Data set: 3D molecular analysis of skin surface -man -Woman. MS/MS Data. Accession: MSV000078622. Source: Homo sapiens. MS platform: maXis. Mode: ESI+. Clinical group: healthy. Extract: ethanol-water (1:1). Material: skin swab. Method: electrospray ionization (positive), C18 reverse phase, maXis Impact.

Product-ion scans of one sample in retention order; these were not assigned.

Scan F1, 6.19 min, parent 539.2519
119.006 39
145.896 39
293.212 42
465.331 46
479.130 40
480.468 44
481.166 41
497.373 53
507.184 59
509.989 47
532.224 47
536.815 94
537.263 41
537.321 100

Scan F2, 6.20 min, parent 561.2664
109.028 40
171.109 50
199.096 37
203.092 36
225.025 39
303.162 41
323.140 47
342.212 37
365.138 48
375.685 37
511.082 37
543.294 41
558.818 37
559.348 100

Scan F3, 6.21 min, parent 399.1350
112.079 19
212.161 19
221.088 17
236.959 16
245.058 16
280.296 18
283.262 100
301.709 21
326.663 22
340.142 17
397.181 19
397.242 21
397.289 17
397.353 19

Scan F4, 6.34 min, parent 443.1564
136.088 71
144.932 88
166.123 95
216.104 79
228.204 95
275.193 69
279.235 69
294.143 71
335.170 79
347.178 69
383.260 72
422.348 100
441.251 83
441.286 71

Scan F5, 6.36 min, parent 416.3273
77.059 55
88.892 54
171.998 51
227.210 42
253.776 38
297.281 100
298.280 39
317.102 47
328.190 47
345.204 44
377.172 40
381.249 58
398.334 55
414.364 47

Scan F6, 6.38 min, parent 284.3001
113.093 68
117.089 71
121.878 50
131.108 64
145.124 70
173.791 71
187.168 55
203.090 66
215.190 95
223.066 79
226.787 98
237.235 100
263.001 61
275.959 64

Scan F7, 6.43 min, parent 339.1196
142.938 43
219.213 69
241.013 67
248.930 71
266.952 90
270.981 100
311.075 69
323.230 67
323.258 90
337.176 69
337.231 69
337.266 79

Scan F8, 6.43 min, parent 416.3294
136.927 24
182.816 18
297.153 20
297.280 100
297.733 19
298.290 13
301.125 26
348.194 21
353.053 17
385.218 21
393.187 19
410.797 21
414.281 22
414.342 19

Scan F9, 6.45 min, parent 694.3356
184.069 75
188.105 71
255.231 98
325.243 85
365.206 80
563.007 90
577.285 83
590.842 73
603.426 76
606.358 97
658.880 85
663.414 88
674.371 100
692.390 75

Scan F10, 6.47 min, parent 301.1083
227.057 59
229.845 96
248.243 79
259.037 55
261.013 25
262.179 59
285.289 100
296.297 68

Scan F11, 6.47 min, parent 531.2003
209.114 41
230.957 42
245.138 49
247.153 44
390.969 49
391.197 48
395.321 44
440.145 44
442.951 39
449.391 45
507.144 55
528.389 56
529.314 100
529.657 49

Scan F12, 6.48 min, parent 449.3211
99.067 82
166.135 100
200.853 54
222.969 82
274.942 57
354.936 66
377.996 54
390.969 71
405.370 71
429.337 66
442.290 52
447.221 66
447.262 77
447.355 95

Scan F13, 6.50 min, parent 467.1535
120.970 45
173.120 40
240.973 40
257.818 45
281.123 40
332.051 36
332.958 41
376.987 39
385.289 38
426.152 40
449.307 34
456.752 40
464.281 41
465.343 100

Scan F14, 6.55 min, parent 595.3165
130.024 67
243.125 80
437.232 69
439.007 75
475.375 69
486.946 100
499.951 83
509.274 87
510.264 80
541.381 92
574.693 86
593.364 75
593.414 97
595.311 77

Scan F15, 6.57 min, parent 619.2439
133.091 100
234.762 54
237.088 70
281.103 52
281.250 51
287.144 51
299.067 63
337.216 51
394.202 52
478.712 59
515.347 50
529.400 73
605.442 57
614.821 57

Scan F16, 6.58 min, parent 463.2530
123.043 100
143.114 79
189.128 65
253.212 75
270.234 63
314.849 58
315.223 87
321.247 77
331.167 87
351.857 75
377.196 69
383.155 65
415.205 81
460.793 62

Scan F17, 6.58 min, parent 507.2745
141.048 98
151.156 100
243.128 93
309.277 68
322.218 75
364.450 86
371.175 70
373.175 76
382.820 76
402.144 81
446.728 83
449.786 71
471.236 76
497.990 81

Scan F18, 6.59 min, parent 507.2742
155.111 63
171.064 90
216.927 66
227.129 100
244.078 60
299.129 81
317.833 66
343.236 66
376.257 60
381.202 86
419.237 69
435.249 86
467.356 61
473.766 76

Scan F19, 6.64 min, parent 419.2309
132.106 69
153.975 65
212.962 49
245.155 46
283.279 59
311.307 55
331.913 58
335.137 52
336.223 46
348.777 49
375.203 51
378.940 46
415.282 51
417.372 100

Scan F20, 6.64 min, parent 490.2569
173.085 91
178.119 82
184.942 84
247.216 91
367.225 84
406.244 89
416.313 95
435.092 89
455.297 78
462.302 89
479.322 76
479.822 96
487.849 100
488.308 91

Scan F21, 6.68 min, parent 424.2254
184.986 80
260.127 70
271.104 67
308.969 77
324.383 94
340.220 67
357.080 84
369.723 72
385.195 70
403.358 66
421.273 69
421.761 100
422.307 89
422.683 97

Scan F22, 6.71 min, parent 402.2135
135.005 56
202.956 70
233.081 69
259.088 55
283.262 49
284.265 58
296.303 69
298.293 70
357.234 52
384.328 100
399.357 48
400.180 70
400.299 65
400.357 51

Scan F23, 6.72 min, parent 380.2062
107.967 55
131.006 100
243.938 39
260.130 70
315.001 48
319.883 64
332.951 59
339.156 58
356.227 80
358.714 61
361.243 55
363.311 50
377.257 63
378.231 45

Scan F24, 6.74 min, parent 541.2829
123.100 90
158.019 74
243.156 90
267.848 90
283.266 76
284.265 86
344.144 83
450.763 81
481.486 81
523.346 79
538.403 93
539.229 100
539.336 97
539.410 76

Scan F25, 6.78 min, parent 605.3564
163.077 83
256.236 81
414.087 83
436.912 73
500.792 70
518.949 71
546.272 73
546.910 75
560.805 100
561.153 81
583.345 78
601.459 73
602.852 98
603.388 78

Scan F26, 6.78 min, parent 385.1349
75.892 55
130.076 67
154.967 52
183.037 47
185.891 64
196.056 76
197.228 79
213.078 61
229.167 50
243.054 74
247.022 61
316.129 55
383.201 100
383.263 71

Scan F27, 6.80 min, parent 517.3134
132.986 100
161.096 96
245.134 75
264.119 80
314.998 66
323.825 80
325.140 95
335.877 73
374.206 66
393.223 79
425.413 77
434.204 73
474.165 68
494.958 87

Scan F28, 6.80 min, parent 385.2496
111.862 64
133.091 71
153.026 86
163.001 75
254.297 96
265.242 89
287.974 68
310.111 71
316.993 73
342.215 66
345.245 100
348.685 71
351.280 64
356.979 75

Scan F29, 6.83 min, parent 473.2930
135.003 100
181.122 79
274.902 98
297.130 70
298.235 73
359.253 84
383.195 70
385.172 71
391.217 84
444.897 91
451.702 95
453.187 89
454.315 82
471.150 80

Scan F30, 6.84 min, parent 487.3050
107.092 70
126.099 73
153.889 94
172.863 65
193.092 78
212.173 86
259.120 76
261.886 79
284.144 84
332.948 87
357.144 78
410.431 78
485.345 68
485.792 100

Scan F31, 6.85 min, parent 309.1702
111.843 31
177.016 66
197.147 66
221.156 64
232.933 54
251.193 47
252.924 41
258.106 29
274.698 100
276.177 76
289.205 58
307.150 59

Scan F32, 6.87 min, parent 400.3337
183.142 20
197.922 30
207.056 24
265.960 27
270.253 22
281.248 40
283.283 26
292.303 23
311.298 100
312.297 36
328.785 23
336.987 21
396.117 22
398.704 26

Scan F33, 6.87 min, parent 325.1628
133.907 19
155.044 16
174.071 21
184.215 20
189.161 18
201.191 21
211.930 24
267.272 18
284.154 17
285.281 100
286.278 20
303.291 12
323.145 12
323.255 18

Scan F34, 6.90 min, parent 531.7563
183.118 62
200.179 69
361.123 86
392.939 79
393.220 61
439.282 70
452.353 65
455.724 84
469.333 100
507.764 76
513.046 73
528.312 72
528.838 77
529.335 61

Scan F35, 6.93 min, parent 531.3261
168.845 49
175.158 51
224.934 46
227.132 57
255.232 45
288.204 51
320.916 43
447.108 39
471.323 41
473.252 54
509.294 64
510.368 57
510.444 52
529.345 100

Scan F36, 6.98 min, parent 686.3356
213.105 43
255.208 43
296.753 43
371.202 54
480.173 43
488.331 48
495.003 47
503.352 44
642.375 51
663.764 51
675.919 43
683.416 84
684.427 100
684.468 62

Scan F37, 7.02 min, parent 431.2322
216.927 31
279.169 28
311.295 100
312.300 40
313.298 28
324.190 25
333.242 28
364.147 26
387.221 27
388.189 24
422.100 26
428.366 26
429.274 29
429.320 26

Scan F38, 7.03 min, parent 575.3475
107.086 51
125.100 57
175.037 60
218.928 51
235.861 51
288.914 68
313.270 51
331.211 82
413.392 56
437.162 51
515.393 54
553.666 69
573.389 89
575.353 100

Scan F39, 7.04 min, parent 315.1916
75.994 10
111.123 43
184.905 61
214.936 31
236.996 43
275.203 37
280.887 29
293.922 17
294.683 44
311.027 68
312.197 21
312.372 22
313.213 100
313.363 78

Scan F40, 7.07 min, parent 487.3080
107.091 67
225.002 63
289.185 68
331.907 63
359.028 74
364.227 86
427.210 95
429.212 72
447.146 77
479.045 74
484.316 100
485.236 72
485.296 98
485.433 72

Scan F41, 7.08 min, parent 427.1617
123.070 57
142.946 100
156.958 53
161.061 48
172.093 62
175.126 56
297.168 48
309.937 59
311.292 47
339.318 48
359.028 49
362.221 62
424.200 52
425.516 62

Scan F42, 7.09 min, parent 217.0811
131.004 52
133.933 60
167.104 76
178.819 95
193.012 28
215.126 81
215.149 100

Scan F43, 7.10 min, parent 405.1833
135.004 49
197.100 44
216.980 46
226.953 36
258.871 59
291.970 51
325.266 100
326.274 80
348.860 76
356.435 44
357.175 40
366.205 45
402.380 48
403.179 43

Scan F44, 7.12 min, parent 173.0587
94.076 88
116.968 51
120.086 60
128.111 56
130.040 86
131.926 56
156.966 100
157.073 60
158.017 86
171.066 75

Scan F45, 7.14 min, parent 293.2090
79.917 17
100.027 11
140.110 18
142.124 30
143.132 14
143.828 15
160.134 100
161.140 29
162.085 12
254.872 7
273.215 22
274.224 8
291.168 14
293.206 14

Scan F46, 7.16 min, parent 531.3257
301.212 77
339.241 63
353.069 76
416.724 68
422.869 61
431.779 64
448.039 73
465.926 69
483.117 61
489.264 64
515.904 100
528.285 63
529.276 73
529.355 82

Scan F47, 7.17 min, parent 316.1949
143.072 79
198.974 67
205.111 83
214.822 44
252.896 54
257.180 69
261.194 83
266.154 67
269.012 100
273.957 62
301.126 67
307.186 81
314.373 46
316.193 77

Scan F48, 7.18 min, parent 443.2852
121.106 100
154.079 79
183.867 70
184.975 73
257.221 70
266.248 83
284.010 77
322.058 79
370.742 74
382.011 71
437.229 73
441.269 76
441.500 76
441.777 77

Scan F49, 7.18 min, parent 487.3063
135.001 76
167.091 55
227.138 85
308.931 70
321.212 61
352.332 70
397.298 59
402.320 61
404.178 79
407.349 56
467.796 55
484.346 100
485.297 59
485.779 59

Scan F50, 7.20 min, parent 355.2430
101.044 36
101.114 34
139.108 36
295.283 36
309.187 41
311.957 36
313.289 46
315.206 36
318.664 48
321.323 34
321.823 45
331.301 65
332.314 48
338.344 100

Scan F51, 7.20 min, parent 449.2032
109.104 11
124.944 12
221.266 14
240.267 13
270.980 16
313.305 13
330.237 13
348.191 11
369.295 100
370.298 42
388.754 14
427.978 12
447.116 11
447.290 13

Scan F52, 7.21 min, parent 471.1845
195.127 68
203.186 69
233.152 59
239.148 73
311.283 88
314.864 64
327.653 73
415.239 100
433.956 63
468.795 66
469.158 78
469.290 69
469.377 71
469.446 85

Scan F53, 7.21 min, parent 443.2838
170.886 54
243.740 65
259.165 58
311.269 62
312.293 57
315.005 64
365.006 55
373.172 55
385.426 67
425.346 84
441.161 67
441.258 100
441.362 58
441.751 67

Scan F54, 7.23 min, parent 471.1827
105.891 75
115.093 49
130.922 70
251.919 65
321.173 64
332.959 57
354.232 61
364.892 59
380.872 65
405.940 58
435.229 80
465.217 62
469.282 51
469.385 100

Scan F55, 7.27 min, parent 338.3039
95.088 77
115.987 90
184.167 82
212.194 68
226.219 67
227.061 100
239.241 68
250.179 70
251.238 68
258.964 75
270.976 88
295.168 72
304.377 70
321.313 74

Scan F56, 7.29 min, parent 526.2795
115.078 60
162.998 58
170.060 49
173.078 100
173.096 69
195.019 53
211.134 49
215.134 52
235.128 58
346.789 52
397.192 58
419.267 54
499.832 72
523.293 54

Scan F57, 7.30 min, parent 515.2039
276.243 65
308.910 72
369.942 72
438.219 83
453.293 80
461.353 74
468.790 78
482.305 70
482.809 100
483.322 87
501.269 67
513.231 69
513.291 72
513.348 70

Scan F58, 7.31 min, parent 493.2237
291.188 22
354.176 24
373.914 24
378.085 24
413.323 100
415.323 26
422.168 26
439.261 27
446.986 24
468.288 34
469.294 29
490.303 26
490.386 32
491.374 32

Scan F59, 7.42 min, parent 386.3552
172.952 59
218.163 59
223.165 47
252.912 47
298.872 53
325.984 41
338.374 56
338.948 37
343.285 54
350.229 56
350.389 63
368.389 100
369.063 38
369.323 54

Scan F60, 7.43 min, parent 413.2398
136.007 51
141.970 51
155.089 54
269.832 55
285.065 32
293.952 43
302.187 58
311.297 61
354.255 46
366.449 53
371.161 100
372.246 62
380.081 36
411.371 70

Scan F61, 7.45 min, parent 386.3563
109.102 52
135.004 33
141.953 32
227.061 44
294.977 41
335.415 63
350.341 32
368.153 39
368.387 100
368.451 43
369.391 53
384.196 40
384.239 47
384.384 51

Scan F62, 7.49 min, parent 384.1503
111.119 69
151.005 93
217.045 78
272.059 85
283.153 78
302.242 100
307.004 58
309.205 64
324.248 64
324.359 58
325.227 89
338.340 91
347.293 64
368.379 60

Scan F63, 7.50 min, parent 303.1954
105.074 100
108.040 91
158.017 63
176.062 61
219.214 74
230.858 67
237.226 57
301.126 41
301.195 67
303.191 72

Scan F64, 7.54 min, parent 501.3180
197.011 61
226.953 100
227.130 63
254.869 56
285.176 60
352.202 51
368.929 51
379.286 51
430.258 83
446.343 53
458.938 74
487.259 53
498.956 59
499.223 51

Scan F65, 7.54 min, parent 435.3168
149.031 54
150.102 45
159.120 54
177.112 100
233.119 51
239.149 51
247.167 49
283.257 51
284.813 51
285.274 59
388.848 55
433.070 60
433.182 46
433.298 60

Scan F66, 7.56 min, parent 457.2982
145.016 71
243.157 74
283.006 54
284.266 62
296.298 76
311.284 53
359.194 65
372.830 53
412.228 65
416.928 53
437.354 100
440.836 76
447.900 76
455.188 57

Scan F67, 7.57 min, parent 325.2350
142.088 84
156.981 68
177.820 48
181.209 60
239.241 100
243.219 70
249.261 59
258.084 73
258.961 41
268.135 78
281.959 51
285.283 64
310.284 54
314.202 73

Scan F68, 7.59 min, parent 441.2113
129.986 61
144.940 58
212.951 57
287.196 47
311.287 39
312.099 100
321.206 47
371.169 50
405.216 43
406.740 58
424.467 44
434.343 42
439.255 47
439.343 61

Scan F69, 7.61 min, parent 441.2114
147.169 86
151.103 55
158.969 65
271.922 76
273.075 100
275.081 47
309.142 80
374.939 57
381.307 76
381.317 92
382.300 78
438.233 55
438.296 67
439.346 67

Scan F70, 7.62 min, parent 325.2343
151.047 35
191.137 31
261.256 32
285.281 100
290.185 27
305.173 28
325.235 42

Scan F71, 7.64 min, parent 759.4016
135.004 100
136.011 33
150.017 33
175.145 32
265.162 37
273.138 31
283.287 39
311.164 31
330.115 33
350.211 39
602.291 32
624.791 34
626.962 42
738.088 43

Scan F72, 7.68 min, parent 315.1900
112.964 100
115.037 12
215.068 71
254.977 56
269.081 73
269.868 60
273.151 60
299.158 96
313.205 100
313.369 79

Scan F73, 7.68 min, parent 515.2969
167.102 53
209.095 15
284.101 60
331.168 80
385.153 53
401.866 62
426.145 43
446.688 60
449.401 53
467.883 47
488.279 35
512.543 38
513.282 35
513.340 100

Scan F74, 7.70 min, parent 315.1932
91.102 77
138.167 59
155.020 90
168.179 67
198.189 61
221.251 12
234.132 24
269.872 75
284.279 96
293.936 67
313.218 84
313.267 100

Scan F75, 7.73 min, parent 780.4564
143.105 78
145.100 88
177.112 100
291.222 90
327.308 96
424.310 76
487.316 78
561.881 76
589.925 84
620.763 78
643.280 90
665.099 88
672.700 80
672.757 92

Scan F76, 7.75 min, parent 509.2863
125.102 27
142.981 29
175.113 35
226.956 30
257.934 29
284.792 28
335.210 30
376.964 28
416.736 39
427.339 100
428.363 30
443.799 37
476.292 28
507.329 45

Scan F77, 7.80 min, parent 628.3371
233.095 56
276.158 74
291.216 62
294.946 57
328.177 63
363.837 67
400.961 54
415.268 55
586.027 54
591.856 67
602.364 57
625.423 100
625.497 57
628.334 55

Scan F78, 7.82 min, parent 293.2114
82.034 9
132.104 12
138.932 9
140.115 9
142.136 18
160.135 100
161.144 7
162.146 12
179.013 7
183.099 9
245.050 10
273.216 6
274.234 9
291.189 6

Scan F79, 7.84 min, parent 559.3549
135.006 65
179.107 56
185.913 60
210.118 59
251.200 61
254.139 76
287.976 60
303.174 56
314.998 63
359.032 61
518.357 64
527.298 60
557.314 65
557.367 100

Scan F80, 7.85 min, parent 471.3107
109.106 29
161.134 19
270.986 27
302.046 25
304.718 24
313.277 27
321.802 26
352.370 24
380.892 24
413.291 20
431.242 26
439.321 21
468.770 22
469.357 100

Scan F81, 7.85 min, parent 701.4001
124.085 100
188.104 100
243.132 79
277.194 87
376.092 83
495.823 90
518.969 72
537.353 89
633.305 90
657.883 72
663.396 92
665.412 77
698.533 77
699.012 81

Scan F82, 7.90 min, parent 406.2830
135.006 82
177.117 69
221.195 100
235.962 55
247.045 75
270.974 63
321.220 67
324.779 86
336.896 67
361.315 67
363.681 73
393.299 67
403.819 69
404.247 59

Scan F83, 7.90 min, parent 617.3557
239.087 86
259.012 84
263.202 98
295.144 82
304.058 90
315.002 84
323.156 100
358.003 82
428.366 90
440.786 80
441.258 82
513.372 86
537.426 82
615.351 92

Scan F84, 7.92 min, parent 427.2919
189.838 39
189.882 52
322.219 42
336.180 60
342.183 48
357.183 35
359.137 44
381.250 69
381.323 51
385.254 42
405.728 44
424.802 47
425.213 68
425.291 100

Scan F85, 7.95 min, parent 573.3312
264.068 57
338.985 70
339.226 90
343.185 65
392.959 43
434.068 68
439.339 63
493.114 60
507.262 75
529.479 48
533.331 75
541.359 100
570.337 50
573.334 60

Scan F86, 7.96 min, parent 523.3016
173.012 16
217.118 21
242.927 19
245.140 17
301.205 17
309.281 21
332.944 20
390.388 18
406.859 16
496.771 26
500.121 17
519.839 19
520.833 22
521.347 100

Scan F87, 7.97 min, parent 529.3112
93.073 71
471.846 100
473.360 66
474.257 66
475.310 61
483.213 48
483.777 45
487.360 60
489.312 95
496.283 69
496.345 85
496.761 74
497.259 55
524.472 63

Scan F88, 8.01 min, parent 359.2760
123.123 17
137.132 14
151.152 11
165.162 12
167.184 13
249.266 35
257.972 11
267.269 84
268.271 12
268.308 16
285.277 20
287.135 13
341.305 100
342.312 38

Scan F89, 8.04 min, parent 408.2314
135.005 100
150.973 57
181.037 67
207.002 61
241.199 53
255.950 54
270.987 80
271.983 74
291.882 44
328.183 46
333.980 57
362.876 43
381.941 47
387.280 57

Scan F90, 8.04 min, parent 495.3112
204.084 73
217.147 100
291.875 64
296.901 75
357.145 63
361.948 69
375.725 81
411.291 64
417.704 69
453.332 66
455.133 63
489.277 69
493.225 81
493.806 73

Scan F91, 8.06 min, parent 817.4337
219.137 48
270.979 38
291.164 38
294.246 41
298.160 40
315.185 42
462.286 39
610.911 41
714.953 42
749.540 100
750.539 58
814.493 41
815.503 69
815.614 45
